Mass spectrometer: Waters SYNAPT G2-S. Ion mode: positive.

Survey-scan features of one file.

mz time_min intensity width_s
194.118 1.67 6.5e2 7
124.025 1.78 7.2e2 3
150.114 1.81 4.2e2 2
136.062 1.88 6.3e2 2
140.002 1.93 4.5e2 2
136.062 1.96 5.8e2 5
428.037 1.97 5.7e2 5
111.092 1.97 4.0e2 2
256.965 1.99 5.2e2 8
171.150 2.04 4.0e2 3
150.112 2.06 4.3e2 5
428.034 2.14 4.0e2 3
136.062 2.25 6.3e2 6
194.118 2.41 5.5e2 6
280.097 2.52 7.3e2 14
214.955 2.69 4.8e2 5
183.113 2.70 4.0e2 2
140.002 2.73 4.9e2 3
280.095 2.76 4.1e2 6
240.987 2.76 3.9e2 5
428.033 2.81 4.0e2 5
171.151 2.81 3.7e2 2
428.037 2.82 5.1e2 15
82.999 2.88 7.7e2 4
194.118 2.98 5.1e2 6
136.062 3.10 5.4e2 3
150.112 3.21 3.9e2 4
183.113 3.21 3.9e2 1
214.955 3.26 4.5e2 2
280.098 3.28 4.9e2 2
240.986 3.28 3.6e2 4
124.025 3.29 8.7e2 17
157.044 3.42 4.1e2 2
428.037 3.45 4.7e2 5
194.117 3.50 5.6e2 6
428.035 3.53 5.0e2 5
384.565 3.63 4.9e2 2
124.025 3.66 9.4e2 8
150.112 3.69 3.8e2 3
136.062 3.70 4.2e2 3
240.988 3.80 4.8e2 5
194.117 3.87 7.1e2 10
150.114 3.88 4.3e2 5
136.062 3.89 3.8e2 15
171.149 3.91 3.9e2 8
82.998 3.94 6.4e2 11
183.113 3.96 3.9e2 4
111.092 4.02 4.7e2 10
428.034 4.10 4.4e2 5
767.111 4.15 6.7e2 2
384.569 4.17 5.2e2 4
140.002 4.18 4.7e2 16
767.114 4.22 4.5e2 10
256.965 4.24 8.9e2 39
768.120 4.26 5.1e2 3
136.062 4.35 5.9e2 26
125.027 4.42 3.7e2 3
405.569 4.44 3.8e2 6
428.037 4.55 6.4e2 13
194.117 4.56 4.6e2 10
384.565 4.56 4.4e2 4
256.967 4.76 8.0e2 7
149.023 4.76 3.7e2 3
124.025 4.77 1.1e3 23
183.113 4.84 3.7e2 5
136.063 4.91 4.8e2 10
150.113 4.97 4.1e2 6
470.603 5.01 3.7e2 12
194.118 5.14 6.3e2 13
774.193 5.14 3.7e2 8
136.062 5.16 6.3e2 5
470.601 5.19 3.8e2 5
124.025 5.19 9.9e2 31
348.068 5.19 3.8e2 3
214.954 5.20 3.6e2 6
183.114 5.26 4.2e2 4
384.563 5.29 3.9e2 9
261.131 5.40 5.2e2 5
768.120 5.41 6.0e2 6
140.003 5.45 7.8e2 4
261.127 5.45 3.8e2 8
418.578 5.48 8.4e2 11
768.128 5.48 5.4e2 5
836.143 5.48 4.9e2 5
136.063 5.48 4.6e2 12
513.618 5.57 4.5e2 5
98.976 5.63 4.6e3 197
283.175 5.77 3.8e2 2
768.120 5.77 3.8e2 15
339.229 5.82 5.9e2 5
256.962 6.01 6.9e2 10
384.565 6.02 2.6e3 8
385.067 6.02 5.4e2 16
463.533 6.11 8.0e2 27
450.017 6.15 4.9e2 23
592.060 6.15 4.4e2 15
850.164 6.18 8.1e5 11
768.122 6.18 5.8e5 11
343.169 6.18 6.0e4 8
83.050 6.18 4.9e4 11
